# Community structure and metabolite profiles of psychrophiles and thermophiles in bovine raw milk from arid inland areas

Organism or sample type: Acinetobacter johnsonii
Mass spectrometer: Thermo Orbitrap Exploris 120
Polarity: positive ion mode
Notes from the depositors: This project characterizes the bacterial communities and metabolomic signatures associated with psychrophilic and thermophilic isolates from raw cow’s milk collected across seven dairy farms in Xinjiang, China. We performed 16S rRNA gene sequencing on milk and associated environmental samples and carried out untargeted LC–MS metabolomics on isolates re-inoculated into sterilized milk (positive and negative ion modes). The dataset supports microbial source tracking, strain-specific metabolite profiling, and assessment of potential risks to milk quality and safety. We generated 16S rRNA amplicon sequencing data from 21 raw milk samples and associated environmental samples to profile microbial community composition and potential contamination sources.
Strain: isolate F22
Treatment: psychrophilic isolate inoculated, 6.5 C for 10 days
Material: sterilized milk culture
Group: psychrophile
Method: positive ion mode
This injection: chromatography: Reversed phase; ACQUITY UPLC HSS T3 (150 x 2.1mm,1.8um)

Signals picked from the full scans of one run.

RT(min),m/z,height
0.02,238.463,8.4e4
0.02,140.952,3.9e4
0.03,141.967,9.3e4
0.03,182.996,7.2e4
0.03,252.930,3.9e4
0.03,234.448,3.8e4
0.04,226.955,1.1e5
0.04,139.480,4.8e4
0.04,289.938,4.7e4
0.04,212.958,5.3e4
0.04,223.469,3.5e4
0.05,110.015,7.3e4
0.05,302.145,4.0e4
0.05,173.079,3.6e4
0.06,102.013,5.7e4
0.07,118.528,3.5e5
0.07,112.520,1.2e5
0.08,102.013,5.9e4
0.08,292.104,3.6e4
0.09,285.419,4.9e4
0.09,168.473,5.8e4
0.09,217.106,3.9e4
0.11,294.864,5.3e4
0.11,332.918,4.7e4
0.11,147.971,1.3e5
0.11,179.494,4.8e4
0.11,124.965,4.4e4
0.12,131.534,8.5e4
0.12,118.960,3.5e4
0.12,101.011,1.5e5
0.12,317.901,1.0e5
0.12,125.973,4.3e4
0.12,116.968,4.0e4
0.12,132.532,3.9e4
0.13,297.919,4.2e4
0.13,112.520,2.2e5
0.13,135.970,1.0e5
0.13,155.994,6.2e4
0.13,303.895,5.1e4
0.13,100.957,4.5e4
0.13,296.863,4.3e4
0.13,274.429,4.2e4
0.14,299.890,1.2e5
0.14,119.957,1.2e5
0.14,274.902,8.0e4
0.14,158.969,7.4e4
0.14,306.425,4.8e4
0.14,158.986,2.5e5
0.14,200.001,4.8e4
0.14,250.914,4.8e4
0.14,177.972,4.5e4
0.14,299.417,4.2e4
0.14,250.458,3.8e4
0.14,758.224,3.6e4
0.14,157.994,3.6e4
0.15,133.975,2.2e5
0.15,270.887,9.7e4
0.15,278.411,6.4e4
0.15,127.967,5.0e4
0.15,187.985,4.1e4
0.15,142.992,1.9e5
0.15,202.972,6.8e4
0.15,144.989,3.7e4
0.16,158.953,8.9e4
0.16,174.957,6.6e4
0.16,420.790,4.3e4
0.16,112.023,4.1e4
0.16,120.030,3.7e4
0.16,119.528,2.2e5
0.16,102.509,1.5e5
0.16,113.519,3.6e4
0.17,304.893,3.5e5
0.17,273.894,9.9e4
0.17,112.518,5.3e4
0.17,281.915,3.7e4
0.17,217.999,2.7e5
0.17,172.997,8.6e4
0.17,257.900,6.6e4
0.17,283.877,4.5e4
0.17,116.972,1.3e5
0.17,301.889,1.1e5
0.17,190.979,4.7e4
0.17,176.953,4.3e4
0.17,165.963,4.0e4
0.17,154.995,3.7e4
0.17,264.382,3.6e4
0.18,306.893,3.7e5
0.18,249.914,1.8e5
0.18,169.998,1.3e5
0.18,194.983,1.1e5
0.18,254.916,6.6e4
0.18,109.516,4.3e4
0.18,282.889,4.2e4
0.18,208.944,4.1e4
0.18,310.886,3.6e4
0.18,190.004,1.8e5
0.18,261.896,1.6e5
0.18,308.888,1.3e5
0.18,170.470,6.7e4
0.18,258.405,4.8e4
0.18,177.478,3.6e4
0.19,284.912,3.7e5
0.19,280.869,5.9e4
0.19,157.977,5.8e4
0.19,118.968,5.4e4
0.19,203.972,4.7e4
0.19,249.945,4.3e4
0.19,101.012,2.0e5
0.19,125.964,1.4e5
0.19,275.900,5.7e4
0.19,250.397,5.6e4
0.19,295.920,5.3e4
0.20,280.893,1.4e5
0.20,570.714,6.2e4
0.20,282.374,4.1e4
0.20,277.899,3.8e4
0.20,278.898,3.2e5
0.20,266.884,2.1e5
0.20,197.993,1.1e5
0.20,114.965,1.0e5
0.20,160.960,5.8e4
0.20,358.812,3.9e4
0.21,259.403,1.3e5
0.21,283.371,1.2e5
0.21,270.911,5.9e4
0.21,150.458,5.2e4
0.21,254.379,5.2e4
0.21,231.917,3.6e4
0.21,265.887,6.0e4
0.21,389.816,5.7e4
0.21,178.977,3.7e4
0.22,109.023,1.6e5
0.22,286.907,1.4e5
0.22,280.916,1.1e5
0.22,494.813,9.9e4
0.22,148.971,8.7e4
0.22,399.839,4.0e4
0.22,292.377,2.2e5
0.22,255.376,1.8e5
0.22,243.885,1.1e5
0.22,148.959,8.8e4
0.22,260.886,5.2e4
0.22,302.887,4.6e4
0.22,111.025,4.5e4
0.22,148.980,4.5e4
0.23,370.836,1.3e5
0.23,291.379,5.4e4
0.23,376.823,5.2e4
0.23,331.886,4.3e4
0.23,140.976,4.0e4
0.23,332.918,3.8e4
0.23,428.800,3.6e4
0.23,112.520,1.8e5
0.23,254.950,7.2e4
0.23,201.977,4.6e4
0.23,287.908,3.8e4
0.23,141.999,3.7e4
0.24,293.856,5.2e4
0.24,245.881,4.8e4
0.24,262.858,4.0e4
0.24,401.840,3.6e4
0.24,169.978,3.5e5
0.24,253.908,1.1e5
0.24,115.972,5.4e4
0.24,217.426,4.5e4
0.25,259.888,8.3e4
0.25,252.887,5.3e4
0.25,175.977,5.3e4
0.25,112.520,1.7e5
0.25,232.981,5.2e4
0.25,248.902,4.5e4
0.26,111.969,2.5e5
0.26,227.984,1.6e5
0.26,263.891,7.0e4
0.26,236.939,1.5e5
0.26,125.965,1.3e5
0.26,136.463,4.8e4
0.26,200.001,4.5e4
0.26,254.893,3.8e4
0.26,110.519,3.7e4
0.27,114.967,1.2e5
0.27,285.911,7.3e4
0.27,256.917,5.8e4
0.27,188.961,5.2e4
0.27,124.956,3.7e4
0.27,242.885,1.0e5
0.27,108.518,7.4e4
0.27,246.371,5.4e4
0.27,292.878,4.9e4
0.27,197.118,3.6e4
0.28,111.985,1.2e5
0.28,100.515,4.9e4
0.28,170.974,4.2e4
0.28,208.420,5.6e4
0.28,105.016,3.6e4
0.29,146.962,1.7e5
0.29,256.892,8.6e4
0.29,353.834,5.4e4
0.29,239.890,8.7e4
0.29,512.824,7.3e4
0.30,149.978,7.4e4
0.30,189.009,6.2e4
0.31,283.912,1.3e5
0.31,101.012,1.7e5
0.31,131.967,7.2e4
0.31,161.003,4.1e4
0.32,145.930,9.5e4
0.32,292.104,3.7e4
0.32,159.962,2.8e5
0.32,111.969,2.3e5
0.32,278.411,4.8e4
0.33,235.871,5.2e4
0.33,125.965,9.1e4
0.33,217.004,8.5e4
0.33,271.919,6.6e4
0.33,396.088,4.1e4
0.33,265.887,3.7e4
0.34,128.971,1.7e5
0.34,112.520,1.2e5
0.34,107.951,8.6e4
0.34,126.956,4.4e4
0.34,154.475,4.0e4
0.35,260.896,8.2e4
0.35,251.914,4.1e4
0.35,117.935,2.7e5
0.35,174.977,1.9e5
0.35,135.993,6.7e4
0.35,177.972,5.7e4
0.35,263.866,5.5e4
0.35,426.800,5.0e4
0.36,101.509,3.5e5
0.36,160.966,1.1e5
0.36,171.998,3.8e4
0.36,286.883,1.0e5
0.36,138.991,5.1e4
0.37,187.985,3.9e4
0.37,266.939,3.7e4
0.37,148.981,3.6e4
0.37,489.808,3.6e4
0.37,135.946,1.7e5
0.37,177.976,8.7e4
0.37,181.951,8.4e4
0.37,112.956,5.5e4
0.38,131.970,6.1e4
0.38,408.789,5.4e4
0.38,397.192,4.0e4
0.39,117.960,3.8e5
0.39,281.877,6.9e4
0.39,115.975,4.8e4
0.39,112.520,8.3e4
0.39,471.797,3.8e4
0.40,238.928,5.5e4
0.40,191.972,4.0e4
0.40,158.954,1.3e5
0.40,210.933,5.2e4
0.41,158.950,5.0e4
0.41,271.874,4.5e4
0.41,321.895,6.5e4
0.41,153.956,4.2e4
0.42,149.981,5.7e4
0.42,288.291,4.0e4
0.43,163.941,2.5e5
0.43,112.977,1.2e5
0.44,184.961,2.6e5
0.46,101.012,1.1e5
0.46,102.013,5.2e4
0.46,203.972,3.7e4
0.47,265.904,3.8e4
0.47,117.935,2.0e5
0.48,101.509,2.7e5
0.48,187.961,1.6e5
0.49,112.520,4.5e4
0.50,102.013,5.6e4
0.51,397.384,4.5e4
0.51,295.898,3.5e4
0.52,187.127,3.6e4
0.52,101.012,1.0e5
0.52,112.520,4.2e4
0.53,102.013,5.1e4
0.53,158.954,9.2e4
0.55,128.951,3.4e5
0.55,267.903,5.0e4
0.57,158.954,8.9e4
0.57,178.123,6.0e4
0.57,112.520,4.8e4
0.58,102.013,5.9e4
0.58,413.268,3.5e4
0.58,111.969,2.3e5
0.58,274.093,4.0e4
0.59,128.951,3.1e5
0.60,324.218,4.9e4
0.61,167.978,1.8e5
0.61,102.013,5.5e4
0.61,158.955,6.9e4
0.61,140.983,4.0e4
0.62,138.986,4.9e4
0.62,226.955,8.0e4
0.62,161.483,4.8e4
0.62,108.962,3.7e4
0.63,110.009,2.6e5
0.63,249.958,6.5e4
0.63,181.997,6.1e4
0.63,102.034,3.8e5
0.63,126.972,3.6e5
0.63,125.965,1.0e5
0.63,112.520,5.5e4
0.64,255.939,1.4e5
0.64,170.488,1.0e5
0.64,235.961,5.3e4
0.64,209.935,8.1e4
0.64,134.989,4.8e4
0.64,202.998,3.7e4
0.65,227.945,3.2e5
0.65,235.953,7.3e4
0.65,171.044,6.0e4
0.65,303.922,5.5e4
0.65,141.980,3.7e4
0.65,250.961,3.3e5
0.65,276.948,2.4e5
0.65,163.966,1.7e5
0.65,257.940,1.2e5
0.65,118.035,1.1e5
0.65,168.051,9.5e4
0.65,394.849,7.8e4
0.65,285.910,6.6e4
0.65,143.049,6.5e4
0.65,101.010,6.1e4
0.65,270.947,6.0e4
0.65,141.994,6.0e4
0.65,120.027,5.8e4
0.65,154.486,5.6e4
0.65,142.034,4.8e4
0.65,164.067,4.1e4
0.65,286.959,3.6e4
0.66,157.989,3.6e5
0.66,265.016,3.3e5
0.66,258.938,2.1e5
0.66,299.965,1.8e5
0.66,100.967,1.7e5
0.66,101.025,1.7e5
0.66,147.516,1.0e5
0.66,279.896,8.5e4
0.66,104.031,8.4e4
0.66,218.985,8.4e4
0.66,117.998,7.5e4
0.66,250.902,7.3e4
0.66,221.931,7.2e4
0.66,200.084,7.1e4
0.66,115.495,6.7e4
0.66,347.819,6.5e4
0.66,300.937,6.0e4
0.66,127.504,5.6e4
0.66,215.994,5.5e4
0.66,404.874,5.1e4
0.66,356.895,5.1e4
0.66,112.021,4.5e4
0.66,312.944,4.0e4
0.66,109.102,4.0e4
0.66,328.899,3.8e4
0.66,114.974,3.5e4
0.66,169.046,3.9e5
0.66,111.010,3.6e5
0.66,127.003,3.3e5
0.66,110.542,3.1e5
0.66,185.024,2.8e5
0.66,136.008,2.5e5
0.66,138.511,1.9e5
0.66,249.927,1.5e5
0.66,134.973,1.3e5
0.66,251.900,1.2e5
0.66,188.979,9.6e4
0.66,307.891,9.3e4
0.66,369.926,8.6e4
0.66,140.986,8.1e4
0.66,126.984,7.6e4
0.66,275.912,7.6e4
0.66,130.492,7.0e4
0.66,130.526,7.0e4
0.66,346.910,6.5e4
0.66,233.889,6.5e4
0.66,121.521,6.5e4
0.66,120.526,6.0e4
0.66,177.958,5.5e4
0.66,401.875,5.4e4
0.66,290.888,5.0e4
0.66,228.914,5.0e4
0.66,256.941,5.0e4
0.66,429.849,4.8e4
0.66,262.914,4.7e4
0.66,410.827,4.7e4
0.66,263.909,4.6e4
0.66,286.925,4.4e4
0.66,258.930,4.3e4
0.66,223.918,3.9e4
0.66,278.890,3.9e4
0.66,378.859,3.9e4
0.67,162.008,3.9e5
0.67,248.901,3.6e5
0.67,273.956,3.2e5
0.67,266.939,3.0e5
